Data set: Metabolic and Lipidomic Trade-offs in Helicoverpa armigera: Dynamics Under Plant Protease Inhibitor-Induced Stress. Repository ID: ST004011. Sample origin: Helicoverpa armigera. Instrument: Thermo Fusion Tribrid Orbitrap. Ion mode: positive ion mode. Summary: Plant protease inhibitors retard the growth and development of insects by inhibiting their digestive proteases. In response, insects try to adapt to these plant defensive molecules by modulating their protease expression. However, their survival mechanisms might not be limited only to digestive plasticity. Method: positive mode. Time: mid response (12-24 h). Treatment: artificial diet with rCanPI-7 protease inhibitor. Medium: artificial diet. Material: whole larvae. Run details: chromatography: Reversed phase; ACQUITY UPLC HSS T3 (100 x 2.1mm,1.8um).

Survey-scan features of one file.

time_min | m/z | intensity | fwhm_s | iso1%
4.06 | 614.480 | 2.8e5 | 27 | 35
4.06 | 526.406 | 2.6e5 | 14 | 36
4.06 | 536.376 | 9.4e4 | 14 | 34
4.06 | 492.365 | 6.4e4 | 14 | 39
4.06 | 554.401 | 5.7e4 | 13 | 34
4.06 | 357.297 | 5.6e4 | 16 | -
4.06 | 507.290 | 5.1e4 | 33 | -
4.09 | 376.316 | 3.0e5 | 20 | 20
4.09 | 573.386 | 1.5e5 | 38 | -
4.09 | 541.331 | 1.1e5 | 16 | -
4.09 | 860.596 | 8.5e4 | 13 | 64
4.09 | 674.435 | 5.2e4 | 27 | -
4.09 | 392.290 | 4.7e4 | 15 | -
4.09 | 559.357 | 4.4e4 | 13 | -
4.09 | 642.475 | 4.2e4 | 13 | 39
4.15 | 472.271 | 1.4e5 | 13 | 33
4.15 | 337.327 | 6.8e4 | 20 | -
4.18 | 570.454 | 3.6e5 | 24 | 35
4.18 | 598.449 | 4.7e4 | 15 | 27
4.21 | 392.311 | 6.4e4 | 20 | 26
4.21 | 554.422 | 5.6e4 | 18 | -
4.24 | 536.367 | 1.6e5 | 18 | 32
4.24 | 468.306 | 7.1e4 | 16 | 31
4.24 | 446.417 | 5.0e4 | 15 | -
4.27 | 526.428 | 4.3e5 | 20 | 31
4.27 | 461.284 | 1.0e5 | 49 | 24
4.27 | 561.330 | 7.8e4 | 13 | 38
4.27 | 505.253 | 7.5e4 | 18 | 27
4.30 | 352.318 | 7.5e5 | 16 | 20
4.30 | 374.300 | 3.0e5 | 18 | 24
4.30 | 510.396 | 5.6e4 | 13 | -
4.30 | 383.313 | 5.1e4 | 24 | -
4.36 | 355.282 | 2.5e5 | 27 | 18
4.36 | 263.235 | 1.9e5 | 29 | 20
4.36 | 507.221 | 1.6e5 | 14 | 25
4.36 | 337.271 | 1.6e5 | 25 | 27
4.36 | 439.234 | 1.5e5 | 23 | 28
4.36 | 731.539 | 9.7e4 | 14 | 72
4.36 | 464.310 | 9.5e4 | 18 | 32
4.36 | 575.208 | 5.1e4 | 25 | -
